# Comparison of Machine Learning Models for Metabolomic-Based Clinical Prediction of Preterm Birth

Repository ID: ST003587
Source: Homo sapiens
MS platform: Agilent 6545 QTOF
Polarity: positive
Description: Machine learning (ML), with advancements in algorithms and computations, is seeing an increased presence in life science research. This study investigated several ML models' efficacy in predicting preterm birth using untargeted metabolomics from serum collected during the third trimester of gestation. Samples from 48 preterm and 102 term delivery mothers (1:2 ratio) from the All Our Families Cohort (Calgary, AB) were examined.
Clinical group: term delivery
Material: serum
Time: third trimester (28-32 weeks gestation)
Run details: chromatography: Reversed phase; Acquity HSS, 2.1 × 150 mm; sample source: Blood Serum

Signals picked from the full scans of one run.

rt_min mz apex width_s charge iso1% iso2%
6.57 463.269 1.6e3 9 2 46 -
6.57 280.187 2.4e3 6 - - -
6.57 522.331 1.5e3 9 - - -
6.57 404.219 8.3e2 8 - - -
6.58 205.122 4.7e3 4 1 13 -
6.59 148.112 5.9e3 4 1 12 -
6.59 121.089 2.0e3 4 - - -
6.59 122.096 1.4e3 8 - - -
6.59 485.281 1.2e3 8 - - -
6.59 347.159 1.1e3 3 - - -
6.59 516.372 9.1e2 9 - - -
6.60 263.124 1.7e3 7 - - -
6.61 224.127 5.9e3 5 1 15 -
6.61 267.119 2.3e3 4 - - -
6.62 233.114 4.7e3 4 1 14 -
6.62 170.575 2.9e3 3 2 20 -
6.62 213.043 8.0e2 4 - - -
6.62 261.169 5.7e3 4 1 15 -
6.62 243.158 5.3e3 4 1 15 -
6.62 305.133 3.1e3 4 1 14 -
6.62 171.138 2.0e3 4 - - -
6.62 150.062 1.6e3 3 - - -
6.62 299.117 1.0e3 4 - - -
6.64 331.208 3.4e3 7 1 16 -
6.64 560.398 9.9e2 9 - - -
6.64 214.143 1.6e3 4 - - -
6.64 507.295 9.4e2 8 2 46 -
6.65 269.114 2.2e3 3 1 18 -
6.65 604.424 9.0e2 9 1 41 -
6.66 369.141 1.3e3 4 1 26 -
6.66 329.183 9.7e2 4 - - -
6.68 241.177 8.6e2 3 - - -
6.68 331.150 2.0e3 4 1 22 -
6.68 654.410 1.6e3 10 - - -
6.68 257.135 9.9e2 6 - - -
6.69 311.145 1.1e3 6 - - -
6.69 285.166 1.8e3 9 - - -
6.70 183.101 1.8e3 9 - - -
6.71 313.161 2.1e3 5 1 15 -
6.71 375.233 3.3e3 7 1 19 -
6.71 123.080 1.2e3 19 - - -
6.71 248.128 1.1e3 3 - - -
6.72 360.211 3.4e3 9 2 30 -
6.72 84.960 2.0e3 91 - - -
6.72 223.130 1.1e3 4 - - -
6.72 698.436 1.1e3 9 1 25 -
6.72 648.450 7.9e2 8 - - -
6.73 271.114 1.2e3 6 - - -
6.74 697.432 4.0e3 9 - - -
6.75 207.098 3.7e3 4 1 13 -
6.75 347.159 1.2e3 4 - - -
6.75 301.161 1.6e3 7 - - -
6.75 208.133 1.2e3 5 - - -
6.76 247.130 1.4e3 10 - - -
6.76 269.171 2.3e3 4 1 14 -
6.76 406.218 1.4e3 9 1 22 -
6.76 148.562 8.9e2 4 - - -
6.76 199.132 8.1e2 4 - - -
6.77 382.224 4.0e3 9 2 40 -
6.78 379.745 9.2e2 9 2 42 -
6.78 297.130 4.2e3 4 - - -
6.78 237.145 2.8e3 4 - - -
6.78 261.108 1.7e3 4 - - -
6.78 404.739 1.7e3 9 2 33 -
6.79 741.458 1.9e3 9 1 38 -
6.79 323.182 1.7e3 5 1 26 -
6.79 334.236 9.9e2 3 - - -
6.79 579.333 8.9e2 12 - - -
6.79 419.259 1.8e3 8 1 23 -
6.79 237.109 1.5e3 8 - - -
6.79 785.484 1.0e3 9 1 42 -
6.79 227.125 8.1e2 4 - - -
6.80 404.237 3.9e3 9 1 14 -
6.80 251.125 1.4e3 10 - - -
6.80 158.153 1.1e3 4 - - -
6.80 401.759 1.4e3 8 2 49 -
6.80 623.359 9.4e2 11 1 35 -
6.81 281.135 1.2e3 5 - - -
6.81 178.123 1.0e3 5 - - -
6.81 142.122 9.9e2 5 - - -
6.81 585.269 3.2e3 3 1 31 -
6.82 126.548 1.3e3 4 - - -
6.82 267.120 1.0e3 14 - - -
6.83 329.192 1.6e3 7 - - -
6.83 217.080 1.2e3 3 - - -
6.83 249.145 2.0e3 5 1 16 -
6.83 277.104 2.0e3 4 1 17 -
6.83 292.189 1.6e3 6 1 19 -
6.83 210.146 1.5e3 3 - - -
6.84 426.250 3.9e3 8 2 38 -
6.84 345.187 1.2e3 5 - - -
6.84 211.595 1.0e3 5 - - -
6.84 247.153 9.3e2 3 - - -
6.84 423.772 1.4e3 8 - - -
6.84 445.785 1.3e3 8 - - -
6.84 155.106 1.1e3 5 - - -
6.85 448.263 3.2e3 8 2 43 -
6.85 271.189 1.2e3 4 - - -
6.85 219.174 9.9e2 4 - - -
6.85 229.142 8.7e2 6 - - -
6.85 177.088 8.2e2 4 - - -
6.85 667.385 8.2e2 10 1 41 -
6.85 463.286 1.1e3 7 - - -
6.86 367.201 8.0e2 6 - - -
6.88 205.120 1.2e3 6 - - -
6.88 347.159 1.0e3 3 - - -
6.88 242.175 7.8e2 3 - - -
6.89 470.276 2.5e3 8 2 54 -
6.89 263.161 1.6e3 7 - - -
6.89 467.798 9.9e2 8 2 50 -
6.89 315.177 8.5e2 5 - - -
6.89 489.811 8.5e2 9 2 52 -
6.89 264.157 2.1e3 4 - - -
6.89 369.141 1.2e3 4 - - -
6.90 492.289 1.9e3 8 2 53 -
6.90 389.213 1.5e3 8 2 27 -
6.90 337.124 1.2e3 3 - - -
6.90 373.218 1.1e3 8 - - -
6.90 349.161 9.0e2 5 - - -
6.91 238.145 1.5e3 4 - - -
6.91 262.141 9.5e2 4 - - -
6.91 230.174 1.6e3 5 - - -
6.91 274.049 8.2e2 4 - - -
6.92 203.127 4.9e3 3 1 9 -
6.92 112.036 3.2e3 4 - - -
6.92 195.138 2.4e3 6 1 14 -
6.92 301.197 1.3e3 6 - - -
6.92 167.065 1.3e3 5 - - -
6.92 267.156 9.6e2 3 - - -
6.92 132.549 6.0e3 4 - - -
6.92 471.193 4.4e3 2 1 18 -
6.92 153.091 3.4e3 4 1 10 -
6.92 282.100 3.1e3 4 - - -
6.92 465.176 1.9e3 3 1 22 -
6.92 271.151 1.1e3 5 - - -
6.92 97.101 9.6e2 3 - - -
6.92 121.543 9.1e2 5 - - -
6.92 673.312 8.8e2 2 - - -
6.92 332.068 8.4e2 4 - - -
6.92 133.565 7.9e2 5 - - -
6.93 135.080 3.1e3 4 1 10 -
6.93 107.086 2.5e3 4 - - -
6.93 302.044 2.5e3 4 1 16 -
6.93 287.080 2.5e3 4 - - -
6.93 298.073 2.2e3 4 - - -
6.93 458.158 2.0e3 3 - - -
6.93 490.273 1.2e3 2 1 33 -
6.93 645.314 1.1e3 2 - - -
6.93 459.165 1.1e3 2 - - -
6.93 309.061 1.0e3 6 - - -
6.93 411.227 9.8e2 8 - - -
6.93 300.073 9.0e2 3 - - -
6.94 209.117 4.2e3 4 1 12 -
6.94 142.056 2.9e3 4 - - -
6.94 288.154 1.7e3 3 - - -
6.94 198.185 1.4e3 3 - - -
6.94 91.054 1.2e3 4 - - -
6.94 149.540 8.4e2 5 - - -
6.94 315.078 8.0e2 7 - - -
6.95 223.095 2.4e3 4 - - -
6.95 514.302 1.2e3 10 - - -
6.95 133.051 8.3e2 5 - - -
6.95 295.150 3.0e3 8 1 14 -
6.96 423.197 1.6e3 3 1 29 -
6.96 293.099 1.4e3 3 - - -
6.96 433.239 1.3e3 8 - - -
6.96 251.161 3.1e3 12 - - -
6.96 158.153 1.2e3 4 - - -
6.96 163.039 1.0e3 3 - - -
6.96 316.247 9.8e2 3 - - -
6.96 536.315 8.9e2 10 2 67 -
6.97 279.038 2.4e3 3 1 12 -
6.98 355.208 1.6e3 3 - - -
6.99 455.253 7.8e2 8 - - -
6.99 193.120 5.3e3 7 1 13 -
7.00 337.161 4.4e3 4 1 15 -
7.00 265.104 4.3e3 4 1 12 -
7.02 237.109 4.1e3 5 1 11 -
7.02 209.152 7.8e2 7 - - -
7.02 253.140 1.8e3 7 - - -
7.02 295.114 1.1e3 4 - - -
7.04 186.148 2.9e3 3 - - -
7.05 128.951 1.9e3 92 - - -
7.05 483.254 1.4e3 4 1 25 -
7.05 173.165 7.8e2 4 - - -
7.06 535.343 2.4e3 9 - - -
7.06 233.114 2.1e3 9 - - -
7.06 214.180 1.7e3 7 - - -
7.06 337.197 1.1e3 4 - - -
7.06 491.317 1.2e3 8 1 31 -
7.06 119.085 1.1e3 4 - - -
7.07 311.145 1.4e3 3 - - -
7.07 292.189 8.1e2 3 - - -
7.07 254.172 1.1e3 8 - - -
7.07 195.039 9.7e2 3 - - -
7.07 381.187 8.7e2 6 - - -
7.08 292.151 3.7e3 3 - - -
7.08 579.369 3.4e3 9 1 29 -
7.08 189.022 2.9e3 3 - - -
7.08 133.065 2.3e3 4 - - -
7.08 447.291 1.9e3 7 - - -
7.08 151.075 1.3e3 3 - - -
7.08 291.018 1.2e3 4 - - -
7.08 276.053 1.0e3 4 - - -
7.08 263.023 9.9e2 4 - - -
7.08 246.021 9.7e2 3 - - -
7.08 230.048 2.4e3 4 - - -
7.08 235.027 1.6e3 4 - - -
7.08 221.114 1.5e3 5 - - -
7.08 223.130 1.4e3 4 - - -
7.09 251.124 2.4e3 4 1 15 -
7.09 237.165 1.7e3 8 - - -
7.10 279.156 4.0e3 3 1 16 -
7.10 253.104 1.5e3 4 - - -
7.10 623.396 4.3e3 9 1 25 7
7.10 191.163 1.2e3 3 - - -
7.11 585.269 4.1e3 3 1 33 -
7.11 246.151 7.9e2 8 - - -
7.11 315.177 5.1e3 4 - - -
7.11 211.094 7.8e2 5 - - -
7.12 667.422 4.5e3 8 1 32 7
7.12 142.976 7.8e2 15 - - -
7.13 367.218 3.1e3 7 2 35 -
7.13 101.950 1.2e3 13 - - -
7.13 712.451 9.7e2 11 1 30 -
7.15 408.767 1.4e3 7 2 43 -
7.15 411.244 4.0e3 9 2 42 -
7.15 389.232 3.7e3 7 2 37 -
7.15 711.448 3.6e3 8 - - -
7.15 142.041 9.0e2 3 - - -
7.15 386.754 8.5e2 9 2 50 -
7.16 433.258 4.1e3 9 - - -
7.16 163.075 3.7e3 4 - - -
7.16 145.065 1.6e3 3 - - -
7.16 117.069 1.1e3 4 - - -
7.16 270.205 9.2e2 3 - - -
7.16 209.115 2.7e3 4 - - -
7.16 254.247 8.7e2 4 - - -
7.17 755.474 1.9e3 9 - - -
7.17 205.120 1.9e3 4 - - -
7.17 292.187 1.2e3 4 - - -
7.17 537.301 8.7e2 3 - - -
7.17 430.780 1.4e3 9 2 50 -
7.17 376.126 1.0e3 6 - - -
7.17 400.253 8.1e2 9 - - -
7.17 238.104 8.1e2 3 - - -
7.18 359.136 4.4e3 4 1 15 -
7.18 433.759 1.7e3 9 - - -
7.18 185.569 1.6e3 4 - - -
7.18 169.594 1.4e3 4 2 35 -
7.18 799.500 1.3e3 9 1 41 -
7.18 369.122 1.2e3 4 1 41 -
7.18 153.090 1.0e3 4 - - -
7.18 69.069 8.3e2 4 - - -
7.18 171.102 4.4e3 4 1 11 -
7.18 125.096 3.5e3 4 1 10 -
7.18 889.485 3.3e3 2 1 42 -
7.18 329.103 3.1e3 3 1 15 31
7.18 292.211 2.9e3 4 1 14 -
7.18 602.273 2.7e3 3 - - -
7.18 382.143 2.5e3 6 1 19 -
7.18 320.182 2.5e3 4 - - -
7.18 609.291 2.3e3 3 1 24 -
7.18 603.279 2.1e3 3 1 26 40
7.18 158.153 1.5e3 7 - - -
7.18 143.107 8.4e2 4 - - -
7.18 843.526 7.9e2 7 1 44 -
7.19 615.307 4.0e3 2 1 27 -
7.19 455.271 3.4e3 10 - - -
7.19 221.153 2.7e3 3 - - -
7.19 328.095 2.7e3 4 - - -
7.19 381.118 1.0e3 6 - - -
7.19 203.093 9.9e2 4 - - -
7.19 422.266 8.8e2 10 - - -
7.20 301.197 3.4e3 11 - - -
7.20 209.048 1.4e3 4 - - -
7.20 107.086 1.1e3 4 - - -
7.20 135.080 8.1e2 4 - - -
7.21 477.285 2.9e3 9 2 50 -
7.21 474.806 1.3e3 9 2 54 -
7.21 496.819 1.0e3 10 - - -
7.21 455.772 1.7e3 10 - - -
7.21 330.263 1.3e3 3 1 24 -
7.21 373.218 9.1e2 6 - - -
7.21 444.279 7.8e2 8 - - -
7.22 499.297 2.4e3 9 2 57 -
7.22 535.286 1.5e3 5 1 33 -
7.22 626.351 3.8e3 4 1 27 -
7.22 332.652 9.2e2 3 - - -
7.22 252.635 9.2e2 3 - - -
7.23 466.314 2.9e3 3 1 24 -
7.23 488.298 2.5e3 4 1 28 -
7.23 648.333 2.2e3 4 1 37 -
7.23 223.096 1.9e3 4 - - -
7.23 353.192 1.6e3 5 1 24 -
7.23 452.793 1.4e3 9 - - -
7.23 285.166 7.8e2 7 - - -
7.23 181.085 2.2e3 4 - - -
7.23 521.316 2.0e3 15 2 48 -
7.24 391.208 1.1e3 5 - - -
7.24 518.832 9.7e2 9 - - -
7.24 267.154 9.5e2 11 - - -
7.24 217.119 8.0e2 5 - - -
7.25 309.166 3.5e3 4 1 19 -
7.25 339.176 2.3e3 5 - - -
7.25 531.282 2.0e3 3 1 24 -
7.25 291.155 9.8e2 14 - - -
7.26 188.000 2.2e3 4 - - -
7.26 375.220 2.1e3 3 2 33 -
7.26 313.096 2.0e3 5 1 24 -
7.26 172.027 3.4e3 4 - - -
7.26 521.262 2.2e3 3 1 27 -
7.26 57.069 2.2e3 5 - - -
7.26 239.131 1.4e3 3 - - -
7.26 230.143 1.3e3 3 2 33 -
7.26 246.118 1.0e3 3 - - -
7.26 371.097 8.4e2 4 - - -
7.27 170.083 1.8e3 4 2 22 -
7.27 150.072 1.6e3 6 - - -
7.27 109.101 1.4e3 4 - - -
7.27 490.220 1.3e3 3 1 32 -
7.27 565.337 1.1e3 9 2 58 -
7.27 175.080 1.0e3 5 - - -
7.27 190.000 9.4e2 4 - - -
7.27 127.112 5.7e3 4 1 9 -
7.27 345.223 4.9e3 8 1 18 -
7.27 320.100 3.8e3 5 1 11 -
7.27 265.140 1.7e3 5 - - -
7.27 543.323 1.4e3 9 2 60 -
7.27 157.083 1.1e3 10 - - -
7.27 255.116 7.8e2 4 - - -
7.28 249.108 1.4e3 6 - - -
7.28 208.169 1.3e3 4 - - -
7.29 587.348 8.7e2 8 2 49 -
7.29 499.250 3.6e3 3 1 20 -
7.29 265.176 3.2e3 7 - - -
7.29 418.234 1.0e3 11 1 34 -
7.29 191.104 8.2e2 4 - - -
7.30 295.070 8.1e2 3 - - -
7.31 321.166 1.1e3 8 1 31 -
7.31 462.261 9.8e2 10 - - -
7.31 433.274 4.3e3 10 1 20 -
7.31 440.247 1.0e3 9 2 52 -
7.32 247.129 3.8e3 4 1 14 -
7.32 428.319 9.3e2 11 - - -
7.32 484.273 8.2e2 9 - - -
7.32 219.098 9.5e2 7 - - -
7.32 384.294 8.6e2 10 - - -
7.33 186.956 1.2e3 29 - - -
7.34 477.300 2.5e3 10 1 21 -
7.34 167.142 9.6e2 4 - - -
7.34 185.153 1.0e3 5 - - -
7.34 329.194 8.2e2 5 - - -
7.35 193.119 1.9e3 6 1 17 -
7.35 296.255 1.3e3 4 - - -
7.35 337.197 1.2e3 7 - - -
7.36 239.127 3.5e3 4 - - -
7.36 105.033 8.3e2 4 - - -
7.36 163.075 3.6e3 4 1 12 -
7.36 307.113 9.8e2 4 - - -
7.37 390.249 2.5e3 4 1 24 -
7.37 355.209 1.5e3 3 - - -
7.37 169.053 1.0e3 3 - - -
7.37 159.554 8.5e2 3 - - -
7.37 70.991 7.9e2 7 - - -
7.37 311.182 2.9e3 4 1 18 -
7.37 391.207 1.9e3 4 1 23 -
7.37 216.097 1.6e3 3 1 18 -
7.37 271.049 1.4e3 3 - - -
7.37 210.079 1.0e3 3 - - -
7.37 355.143 9.0e2 2 - - -
7.37 221.161 8.3e2 3 - - -
7.38 91.504 1.3e3 13 - - -
7.38 199.180 1.2e3 3 - - -
7.38 90.507 3.4e3 13 - - -
7.38 69.994 1.8e3 13 - - -
7.38 243.054 9.8e2 3 - - -
7.38 96.960 8.9e2 14 - - -
7.39 230.247 1.9e3 3 1 19 -
7.39 87.044 1.0e3 3 - - -
7.39 205.143 1.7e3 3 - - -
7.39 239.103 1.2e3 3 - - -
7.40 288.288 1.2e3 4 - - -
7.40 565.352 9.3e2 12 - - -
7.40 158.153 8.5e2 3 - - -
7.40 332.182 4.1e3 3 - - -
7.40 233.113 1.1e3 6 - - -
7.40 237.109 9.4e2 8 - - -
7.41 263.123 3.5e3 8 - - -
7.41 367.172 2.5e3 5 1 20 -
7.42 563.244 1.3e3 5 1 33 -
7.42 309.127 4.5e3 7 - - -
7.42 57.069 3.2e3 8 - - -
7.42 366.181 1.6e3 5 - - -
7.42 397.182 9.1e2 6 - - -
7.43 247.119 6.0e3 4 2 30 -
7.43 190.001 2.6e3 6 - - -
7.43 248.117 2.6e3 4 2 29 -
7.43 356.194 2.1e3 4 2 45 -
7.43 226.950 1.3e3 5 - - -
